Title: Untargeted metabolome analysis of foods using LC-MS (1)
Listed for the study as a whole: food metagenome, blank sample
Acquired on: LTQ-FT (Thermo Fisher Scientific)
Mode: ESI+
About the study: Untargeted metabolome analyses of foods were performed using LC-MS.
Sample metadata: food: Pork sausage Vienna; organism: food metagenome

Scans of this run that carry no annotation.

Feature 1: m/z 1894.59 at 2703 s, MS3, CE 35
669.702 ... 3 | 1600.736 ... 5 | 1659.179 ... 3 | 1737.641 ... 4
1738.718 ... 6 | 1741.773 ... 3 | 1746.159 ... 4 | 1750.871 ... 11
1786.200 ... 3 | 1811.052 ... 100 | 1820.875 ... 4 | 1839.043 ... 20
1863.777 ... 15 | 1869.467 ... 7 | 1873.839 ... 45 | 1879.318 ... 22
1886.793 ... 21 | 1888.992 ... 8

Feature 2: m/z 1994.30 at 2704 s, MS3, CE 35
1851.338 ... 21 | 1852.602 ... 62 | 1857.467 ... 9 | 1876.948 ... 8
1885.500 ... 28 | 1894.700 ... 5 | 1904.477 ... 18 | 1905.592 ... 6
1907.706 ... 10 | 1908.714 ... 65 | 1911.115 ... 50 | 1914.031 ... 65
1918.486 ... 6 | 1936.658 ... 16 | 1938.884 ... 6 | 1946.373 ... 9
1952.734 ... 11 | 1955.609 ... 6 | 1964.973 ... 31 | 1972.702 ... 9
1990.075 ... 100 | 1991.334 ... 40

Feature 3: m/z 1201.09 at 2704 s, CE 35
661.497 ... 30 | 910.614 ... 44 | 943.824 ... 29 | 963.506 ... 68
980.721 ... 29 | 986.513 ... 28 | 1068.158 ... 47 | 1074.429 ... 39
1106.546 ... 31 | 1108.375 ... 86 | 1109.260 ... 58 | 1124.483 ... 38
1135.202 ... 47 | 1141.346 ... 44 | 1143.710 ... 44 | 1146.791 ... 36
1150.871 ... 55 | 1155.615 ... 83 | 1161.653 ... 45 | 1166.646 ... 36
1179.497 ... 100 | 1187.059 ... 30

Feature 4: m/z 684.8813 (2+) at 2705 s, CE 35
312.050 ... 23 | 425.419 ... 23 | 486.396 ... 33 | 562.330 ... 74
576.235 ... 53 | 599.152 ... 26 | 605.944 ... 28 | 610.395 ... 58
619.694 ... 89 | 636.655 ... 27 | 676.095 ... 37 | 759.477 ... 27
796.514 ... 36 | 860.575 ... 27 | 883.393 ... 59 | 884.467 ... 25
887.506 ... 28 | 944.541 ... 100 | 945.585 ... 28 | 1057.584 ... 45
1172.668 ... 82 | 1173.804 ... 38

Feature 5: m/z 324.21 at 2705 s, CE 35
212.007 ... 3 | 268.187 ... 100

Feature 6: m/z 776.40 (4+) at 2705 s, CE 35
548.560 ... 9 | 684.621 ... 15 | 704.444 ... 9 | 716.557 ... 12
721.315 ... 13 | 727.906 ... 24 | 734.425 ... 82 | 739.173 ... 39
902.172 ... 13 | 979.154 ... 15 | 985.033 ... 31 | 985.994 ... 9
1792.509 ... 26 | 1886.903 ... 39 | 1939.851 ... 100 | 1944.955 ... 13
1953.087 ... 9 | 1960.740 ... 11 | 1985.312 ... 9 | 1986.964 ... 11
1993.283 ... 19 | 1996.627 ... 16

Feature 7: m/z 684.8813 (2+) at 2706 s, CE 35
312.200 ... 25 | 425.311 ... 31 | 486.403 ... 34 | 562.080 ... 24
567.041 ... 29 | 605.618 ... 33 | 610.604 ... 89 | 619.349 ... 58
620.280 ... 41 | 667.244 ... 31 | 676.133 ... 36 | 759.575 ... 26
796.591 ... 42 | 883.496 ... 53 | 884.458 ... 30 | 940.800 ... 43
944.590 ... 100 | 945.590 ... 26 | 1057.758 ... 28 | 1058.567 ... 42
1172.710 ... 36 | 1173.709 ... 40

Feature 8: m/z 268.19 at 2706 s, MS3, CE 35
212.017 ... 100 | 252.111 ... 7

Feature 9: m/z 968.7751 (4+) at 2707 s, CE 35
472.289 ... 20 | 663.021 ... 19 | 897.519 ... 21 | 903.084 ... 61
936.068 ... 22 | 1101.320 ... 21 | 1857.137 ... 30 | 1885.156 ... 24
1901.347 ... 74 | 1904.213 ... 24 | 1913.276 ... 23 | 1923.286 ... 30
1938.511 ... 37 | 1958.049 ... 29 | 1959.010 ... 100 | 1975.966 ... 19
1976.726 ... 53 | 1979.444 ... 32 | 1981.266 ... 18 | 1995.887 ... 43
1997.265 ... 30 | 1999.990 ... 52

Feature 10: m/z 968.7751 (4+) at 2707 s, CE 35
776.547 ... 27 | 864.561 ... 29 | 891.814 ... 41 | 892.894 ... 29
902.823 ... 81 | 936.007 ... 56 | 1018.054 ... 53 | 1074.201 ... 41
1134.559 ... 100 | 1136.020 ... 36 | 1160.147 ... 36 | 1161.029 ... 73
1196.245 ... 55 | 1225.815 ... 58 | 1873.368 ... 39 | 1904.540 ... 29
1933.429 ... 91 | 1968.208 ... 52 | 1978.605 ... 32 | 1988.325 ... 49
1990.705 ... 27 | 1999.823 ... 59

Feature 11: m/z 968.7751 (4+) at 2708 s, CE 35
936.367 ... 12 | 1037.166 ... 9 | 1134.875 ... 8 | 1160.698 ... 11
1196.692 ... 14 | 1768.571 ... 58 | 1861.935 ... 12 | 1888.736 ... 8
1897.148 ... 9 | 1903.963 ... 10 | 1921.121 ... 10 | 1929.865 ... 28
1934.858 ... 25 | 1953.670 ... 20 | 1956.753 ... 57 | 1964.535 ... 20
1965.667 ... 10 | 1966.592 ... 10 | 1973.580 ... 34 | 1985.747 ... 38
1988.568 ... 12 | 1998.950 ... 100

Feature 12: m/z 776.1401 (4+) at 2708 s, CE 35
730.797 ... 7 | 731.676 ... 11 | 733.034 ... 18 | 734.580 ... 90
735.394 ... 8 | 738.964 ... 100 | 744.536 ... 6 | 822.382 ... 8
873.308 ... 8 | 940.134 ... 7 | 978.419 ... 6 | 985.278 ... 71
1047.821 ... 7 | 1614.421 ... 10 | 1751.716 ... 11 | 1838.239 ... 22
1961.783 ... 7 | 1982.252 ... 12 | 1987.522 ... 53 | 1993.672 ... 16
1994.859 ... 11 | 1999.908 ... 8

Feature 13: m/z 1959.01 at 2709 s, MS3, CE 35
1591.102 ... 3 | 1732.149 ... 2 | 1741.883 ... 3 | 1770.965 ... 3
1803.433 ... 80 | 1810.578 ... 3 | 1819.761 ... 8 | 1860.158 ... 3
1887.164 ... 9 | 1895.794 ... 5 | 1905.347 ... 3 | 1908.773 ... 25
1921.056 ... 2 | 1927.845 ... 5 | 1928.653 ... 24 | 1932.493 ... 10
1950.622 ... 2 | 1952.797 ... 5 | 1954.099 ... 100 | 1954.870 ... 75

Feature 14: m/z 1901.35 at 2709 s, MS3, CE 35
1075.053 ... 29 | 1634.241 ... 22 | 1709.786 ... 8 | 1722.397 ... 5
1783.672 ... 7 | 1797.920 ... 19 | 1805.714 ... 46 | 1809.741 ... 29
1810.550 ... 100 | 1814.361 ... 6 | 1816.525 ... 4 | 1828.145 ... 8
1837.873 ... 9 | 1848.652 ... 51 | 1853.390 ... 32 | 1860.793 ... 24
1862.682 ... 22 | 1863.987 ... 9 | 1876.322 ... 51 | 1879.125 ... 52
1889.080 ... 20 | 1896.636 ... 4

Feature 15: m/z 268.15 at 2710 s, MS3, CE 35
212.130 ... 100 | 252.141 ... 5

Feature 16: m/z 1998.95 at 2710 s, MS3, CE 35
1703.324 ... 9 | 1714.947 ... 2 | 1874.185 ... 9 | 1889.823 ... 3
1896.454 ... 24 | 1907.100 ... 100 | 1908.846 ... 3 | 1918.715 ... 8
1920.929 ... 5 | 1930.631 ... 5 | 1935.692 ... 12 | 1943.307 ... 7
1973.377 ... 10 | 1979.494 ... 34 | 1980.256 ... 11 | 1987.993 ... 2
1989.189 ... 5 | 1993.562 ... 24 | 1994.314 ... 15

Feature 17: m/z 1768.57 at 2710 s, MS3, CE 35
689.588 ... 13 | 1568.583 ... 100 | 1569.838 ... 25 | 1729.246 ... 36
1730.645 ... 24 | 1747.800 ... 11

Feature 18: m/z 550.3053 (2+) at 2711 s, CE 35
226.018 ... 2 | 280.289 ... 2 | 297.162 ... 12 | 325.209 ... 14
388.480 ... 18 | 472.504 ... 97 | 484.945 ... 6 | 492.488 ... 6
494.117 ... 3 | 500.812 ... 17 | 501.510 ... 11 | 541.637 ... 5
590.524 ... 3 | 605.931 ... 3 | 609.382 ... 3 | 775.509 ... 100
776.548 ... 34 | 812.462 ... 3 | 846.342 ... 5 | 847.423 ... 3
1000.785 ... 3 | 1001.572 ... 3

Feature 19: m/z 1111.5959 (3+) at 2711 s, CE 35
1073.717 ... 6 | 1087.021 ... 9 | 1415.957 ... 26 | 1462.764 ... 6
1463.776 ... 8 | 1472.482 ... 31 | 1536.531 ... 10 | 1875.394 ... 58
1907.916 ... 7 | 1915.583 ... 42 | 1917.490 ... 8 | 1920.995 ... 8
1951.528 ... 26 | 1977.461 ... 8 | 1978.179 ... 100 | 1979.662 ... 14
1981.817 ... 9 | 1983.128 ... 6 | 1987.445 ... 7 | 1991.242 ... 7
1998.014 ... 6 | 1999.569 ... 9

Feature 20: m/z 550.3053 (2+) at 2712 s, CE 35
280.163 ... 5 | 288.275 ... 4 | 297.194 ... 11 | 325.134 ... 19
326.251 ... 3 | 388.309 ... 9 | 388.965 ... 5 | 435.438 ... 2
472.488 ... 100 | 473.510 ... 6 | 484.928 ... 12 | 492.420 ... 4
501.010 ... 17 | 541.247 ... 4 | 608.472 ... 3 | 678.646 ... 3
775.510 ... 98 | 776.568 ... 45 | 777.643 ... 9 | 813.415 ... 3
846.660 ... 2 | 847.591 ... 2

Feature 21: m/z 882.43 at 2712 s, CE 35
470.426 ... 27 | 603.323 ... 34 | 686.863 ... 16 | 715.602 ... 30
716.493 ... 17 | 753.414 ... 23 | 759.865 ... 45 | 768.693 ... 53
798.056 ... 17 | 802.638 ... 37 | 803.269 ... 21 | 807.468 ... 55
816.616 ... 100 | 817.368 ... 28 | 818.078 ... 21 | 825.914 ... 40
827.377 ... 21 | 830.173 ... 40 | 833.856 ... 29 | 857.131 ... 16
865.063 ... 84 | 867.838 ... 39

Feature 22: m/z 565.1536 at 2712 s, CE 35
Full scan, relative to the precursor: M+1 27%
287.077 ... 100 | 419.201 ... 19 | 528.837 ... 3 | 546.352 ... 2
547.340 ... 2

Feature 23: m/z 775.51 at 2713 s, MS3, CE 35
341.282 ... 3 | 367.867 ... 3 | 457.292 ... 3 | 485.701 ... 3
488.274 ... 7 | 599.574 ... 3 | 602.393 ... 8 | 626.568 ... 3
627.361 ... 8 | 628.516 ... 5 | 644.535 ... 17 | 645.394 ... 11
659.579 ... 4 | 661.681 ... 10 | 662.399 ... 100 | 663.544 ... 13
697.163 ... 3 | 740.460 ... 7 | 757.486 ... 38 | 758.424 ... 52
759.058 ... 4 | 759.679 ... 9

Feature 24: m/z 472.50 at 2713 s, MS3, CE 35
168.993 ... 7 | 388.297 ... 100 | 388.922 ... 19 | 407.227 ... 5
435.427 ... 2

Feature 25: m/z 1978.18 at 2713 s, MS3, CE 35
1803.598 ... 17 | 1805.578 ... 7 | 1825.258 ... 6 | 1835.503 ... 21
1838.756 ... 14 | 1878.375 ... 7 | 1887.875 ... 20 | 1900.366 ... 6
1906.322 ... 15 | 1915.127 ... 28 | 1924.716 ... 6 | 1927.758 ... 33
1935.412 ... 100 | 1947.357 ... 6 | 1955.221 ... 30 | 1958.568 ... 20
1961.313 ... 9 | 1967.346 ... 7 | 1968.239 ... 12 | 1969.379 ... 6
1973.794 ... 23 | 1975.719 ... 8

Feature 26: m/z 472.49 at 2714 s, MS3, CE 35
169.051 ... 10 | 388.439 ... 100 | 406.975 ... 3 | 424.041 ... 4

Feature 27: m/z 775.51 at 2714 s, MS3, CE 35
258.967 ... 7 | 341.369 ... 5 | 488.479 ... 11 | 489.265 ... 6
601.773 ... 4 | 602.512 ... 17 | 610.561 ... 3 | 611.644 ... 4
616.441 ... 4 | 627.485 ... 8 | 644.457 ... 24 | 645.503 ... 18
662.460 ... 100 | 663.450 ... 25 | 678.534 ... 4 | 697.123 ... 3
727.117 ... 4 | 740.433 ... 5 | 741.480 ... 4 | 757.529 ... 52
758.501 ... 69 | 759.607 ... 7

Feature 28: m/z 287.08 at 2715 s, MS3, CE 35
153.024 ... 42 | 202.952 ... 16 | 219.185 ... 7 | 240.982 ... 41
245.104 ... 100 | 246.536 ... 11 | 287.082 ... 68

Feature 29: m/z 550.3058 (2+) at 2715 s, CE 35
226.156 ... 4 | 254.197 ... 2 | 280.324 ... 4 | 288.208 ... 3
297.193 ... 16 | 325.185 ... 23 | 388.460 ... 19 | 435.468 ... 5
472.275 ... 85 | 472.957 ... 45 | 484.828 ... 7 | 492.442 ... 6
500.819 ... 16 | 501.538 ... 7 | 509.587 ... 2 | 608.320 ... 2
678.573 ... 3 | 775.474 ... 100 | 776.593 ... 56 | 812.485 ... 3
846.608 ... 4 | 943.701 ... 3

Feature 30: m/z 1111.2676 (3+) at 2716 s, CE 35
1078.509 ... 12 | 1159.756 ... 10 | 1185.142 ... 11 | 1279.191 ... 10
1463.472 ... 14 | 1472.149 ... 32 | 1472.781 ... 15 | 1536.439 ... 21
1814.950 ... 20 | 1839.826 ... 10 | 1864.030 ... 23 | 1891.253 ... 15
1914.695 ... 14 | 1919.655 ... 16 | 1930.061 ... 12 | 1931.149 ... 13
1952.850 ... 30 | 1966.661 ... 79 | 1986.156 ... 100 | 1990.083 ... 19
1993.404 ... 37 | 1999.670 ... 22
